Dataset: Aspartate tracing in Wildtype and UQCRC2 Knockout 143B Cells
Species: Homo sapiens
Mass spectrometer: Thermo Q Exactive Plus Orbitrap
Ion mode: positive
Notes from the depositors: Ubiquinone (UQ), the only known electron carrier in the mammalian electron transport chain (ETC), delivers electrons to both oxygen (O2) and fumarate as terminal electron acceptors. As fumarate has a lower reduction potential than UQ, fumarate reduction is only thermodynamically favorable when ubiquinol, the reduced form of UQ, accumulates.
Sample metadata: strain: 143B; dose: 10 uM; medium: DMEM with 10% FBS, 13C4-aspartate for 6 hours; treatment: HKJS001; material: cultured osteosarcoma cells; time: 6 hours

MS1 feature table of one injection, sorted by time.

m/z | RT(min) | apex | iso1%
165.102 | 11.18 | 2.9e4 | -
384.966 | 11.20 | 4.0e4 | -
460.949 | 11.20 | 3.6e4 | -
358.233 | 11.20 | 3.2e4 | -
164.115 | 11.20 | 3.2e4 | -
264.195 | 11.20 | 2.6e4 | -
243.185 | 11.23 | 2.5e5 | -
183.186 | 11.23 | 1.5e5 | -
341.003 | 11.23 | 6.9e4 | -
200.143 | 11.23 | 5.9e4 | -
382.959 | 11.23 | 5.5e4 | -
198.128 | 11.23 | 5.0e4 | -
129.139 | 11.23 | 3.9e4 | -
127.123 | 11.23 | 3.6e4 | -
111.081 | 11.23 | 3.4e4 | -
227.154 | 11.23 | 3.2e4 | -
280.096 | 11.23 | 3.0e4 | -
118.123 | 11.25 | 3.3e4 | -
332.185 | 11.25 | 3.2e4 | -
157.097 | 11.25 | 3.1e4 | -
212.081 | 11.27 | 5.2e4 | -
400.969 | 11.27 | 4.5e4 | -
403.998 | 11.27 | 3.7e4 | -
210.112 | 11.27 | 3.2e4 | -
282.154 | 11.27 | 2.6e4 | -
202.997 | 11.30 | 5.6e4 | -
371.339 | 11.30 | 3.2e4 | -
429.278 | 11.32 | 4.3e4 | -
127.075 | 11.32 | 4.1e4 | -
190.163 | 11.32 | 3.6e4 | -
82.066 | 11.32 | 2.8e4 | -
362.985 | 11.35 | 1.3e5 | -
215.016 | 11.35 | 4.2e4 | -
178.086 | 11.35 | 3.1e4 | -
142.938 | 11.35 | 3.1e4 | -
173.165 | 11.35 | 2.7e4 | -
418.379 | 11.35 | 2.7e4 | -
164.128 | 11.37 | 8.9e4 | -
108.081 | 11.37 | 4.3e4 | -
177.127 | 11.37 | 3.8e4 | -
516.425 | 11.37 | 3.6e4 | -
79.055 | 11.37 | 2.8e4 | -
90.080 | 11.37 | 2.6e4 | -
483.991 | 11.40 | 1.2e5 | -
289.980 | 11.40 | 5.0e4 | -
505.959 | 11.40 | 4.6e4 | -
206.190 | 11.40 | 3.7e4 | -
325.143 | 11.40 | 3.7e4 | -
280.263 | 11.40 | 3.0e4 | -
213.148 | 11.42 | 2.9e4 | -
369.249 | 11.45 | 2.1e5 | 22
685.202 | 11.45 | 3.9e4 | -
221.117 | 11.45 | 3.8e4 | -
200.128 | 11.45 | 3.6e4 | -
135.117 | 11.45 | 3.4e4 | -
304.175 | 11.45 | 3.0e4 | -
199.133 | 11.45 | 2.9e4 | -
227.164 | 11.45 | 2.9e4 | -
181.059 | 11.47 | 3.3e4 | -
164.070 | 11.47 | 2.9e4 | -
89.025 | 11.47 | 2.7e4 | -
219.174 | 11.47 | 2.4e4 | -
171.101 | 11.49 | 4.3e4 | -
206.055 | 11.49 | 2.8e4 | -
227.200 | 11.49 | 2.8e4 | -
115.087 | 11.52 | 1.7e5 | -
185.128 | 11.52 | 9.3e4 | -
187.108 | 11.52 | 3.5e4 | -
316.284 | 11.52 | 3.3e4 | -
306.093 | 11.54 | 4.5e4 | -
98.060 | 11.54 | 3.6e4 | -
281.247 | 11.54 | 3.0e4 | -
205.004 | 11.57 | 6.7e4 | -
282.279 | 11.57 | 4.5e4 | -
281.939 | 11.57 | 3.7e4 | -
134.118 | 11.57 | 2.7e4 | -
115.075 | 11.57 | 2.6e4 | -
241.216 | 11.62 | 3.5e4 | -
112.051 | 11.62 | 3.2e4 | -
252.144 | 11.62 | 2.9e4 | -
264.195 | 11.62 | 2.7e4 | -
103.956 | 11.64 | 1.5e5 | -
121.966 | 11.64 | 4.5e4 | -
164.930 | 11.64 | 3.9e4 | -
101.071 | 11.66 | 4.0e4 | -
135.117 | 11.66 | 3.4e4 | -
138.102 | 11.66 | 3.0e4 | -
160.116 | 11.69 | 4.2e4 | -
256.030 | 11.69 | 4.1e4 | -
157.086 | 11.69 | 3.7e4 | -
399.250 | 11.69 | 3.3e4 | -
424.101 | 11.71 | 9.0e4 | -
243.158 | 11.71 | 7.0e4 | -
115.131 | 11.74 | 3.7e4 | -
251.185 | 11.74 | 3.3e4 | -
144.102 | 11.76 | 2.2e5 | -
516.425 | 11.76 | 3.5e4 | -
127.123 | 11.76 | 3.3e4 | -
237.954 | 11.76 | 3.2e4 | -
99.092 | 11.76 | 2.9e4 | -
161.980 | 11.79 | 6.8e4 | -
171.157 | 11.79 | 5.5e4 | -
125.060 | 11.79 | 2.3e4 | -
243.185 | 11.81 | 7.9e4 | -
173.156 | 11.81 | 3.9e4 | -
126.128 | 11.81 | 3.6e4 | -
99.056 | 11.81 | 3.5e4 | -
335.279 | 11.81 | 3.4e4 | -
140.070 | 11.81 | 3.3e4 | -
98.060 | 11.81 | 3.3e4 | -
364.227 | 11.81 | 3.0e4 | -
201.972 | 11.83 | 8.0e4 | -
155.070 | 11.83 | 4.3e4 | -
274.216 | 11.83 | 3.6e4 | -
157.097 | 11.83 | 3.4e4 | -
147.984 | 11.83 | 3.0e4 | -
358.233 | 11.83 | 2.9e4 | -
237.184 | 11.86 | 3.5e4 | -
139.086 | 11.86 | 3.3e4 | -
220.925 | 11.88 | 5.0e4 | -
177.091 | 11.88 | 4.3e4 | -
304.175 | 11.88 | 3.4e4 | -
121.966 | 11.91 | 3.7e4 | -
281.247 | 11.91 | 3.5e4 | -
173.074 | 11.93 | 4.4e4 | -
175.112 | 11.93 | 2.8e4 | -
283.263 | 11.96 | 3.5e4 | -
200.128 | 11.96 | 3.4e4 | -
214.159 | 11.96 | 3.2e4 | -
157.108 | 11.98 | 5.6e4 | -
220.169 | 11.98 | 3.5e4 | -
173.165 | 11.98 | 3.1e4 | -
399.250 | 11.98 | 2.7e4 | -
103.087 | 11.98 | 2.6e4 | -
295.226 | 12.00 | 4.0e4 | -
227.127 | 12.00 | 3.7e4 | -
227.154 | 12.00 | 3.2e4 | -
123.051 | 12.00 | 2.8e4 | -
352.305 | 12.03 | 3.7e4 | -
199.132 | 12.03 | 3.3e4 | -
388.253 | 12.03 | 2.9e4 | -
166.107 | 12.03 | 2.8e4 | -
159.157 | 12.03 | 2.5e4 | -
124.041 | 12.05 | 1.4e5 | -
523.997 | 12.05 | 6.2e4 | -
287.241 | 12.05 | 2.5e4 | -
201.123 | 12.08 | 4.0e4 | -
157.086 | 12.08 | 3.7e4 | -
207.138 | 12.08 | 3.4e4 | -
97.040 | 12.08 | 3.3e4 | -
364.226 | 12.08 | 2.8e4 | -
123.117 | 12.10 | 3.9e4 | -
283.190 | 12.10 | 3.4e4 | -
255.195 | 12.10 | 2.6e4 | -
111.081 | 12.13 | 3.7e4 | -
420.331 | 12.13 | 3.2e4 | -
236.957 | 12.15 | 6.9e4 | -
128.954 | 12.15 | 4.8e4 | -
190.050 | 12.15 | 2.7e4 | -
185.117 | 12.17 | 4.3e4 | -
122.097 | 12.17 | 3.8e4 | -
192.102 | 12.17 | 3.7e4 | -
393.297 | 12.17 | 3.3e4 | -
164.115 | 12.17 | 3.2e4 | -
211.133 | 12.17 | 3.2e4 | -
140.004 | 12.17 | 3.1e4 | -
92.058 | 12.17 | 3.1e4 | -
160.116 | 12.17 | 2.9e4 | -
134.117 | 12.20 | 3.4e4 | -
233.173 | 12.20 | 2.7e4 | -
537.165 | 12.20 | 2.6e4 | -
238.167 | 12.20 | 2.6e4 | -
101.096 | 12.20 | 2.2e4 | -
198.128 | 12.22 | 3.8e4 | -
225.138 | 12.22 | 2.7e4 | -
185.111 | 12.25 | 2.0e5 | -
243.185 | 12.25 | 1.7e5 | -
88.073 | 12.25 | 7.5e4 | -
143.118 | 12.25 | 3.9e4 | -
332.185 | 12.25 | 3.4e4 | -
300.983 | 12.25 | 2.8e4 | -
237.185 | 12.25 | 2.6e4 | -
164.070 | 12.25 | 2.4e4 | -
148.076 | 12.27 | 3.8e4 | -
391.283 | 12.27 | 3.2e4 | -
269.247 | 12.27 | 3.0e4 | -
216.123 | 12.30 | 3.7e4 | -
200.143 | 12.30 | 3.6e4 | -
178.086 | 12.30 | 3.1e4 | -
124.041 | 12.32 | 1.3e5 | -
429.278 | 12.32 | 3.6e4 | -
388.253 | 12.32 | 3.4e4 | -
227.200 | 12.32 | 3.0e4 | -
127.075 | 12.34 | 5.0e4 | -
220.169 | 12.34 | 3.5e4 | -
181.059 | 12.34 | 3.5e4 | -
211.169 | 12.34 | 3.4e4 | -
99.092 | 12.34 | 3.3e4 | -
91.095 | 12.34 | 3.0e4 | -
126.066 | 12.34 | 2.5e4 | -
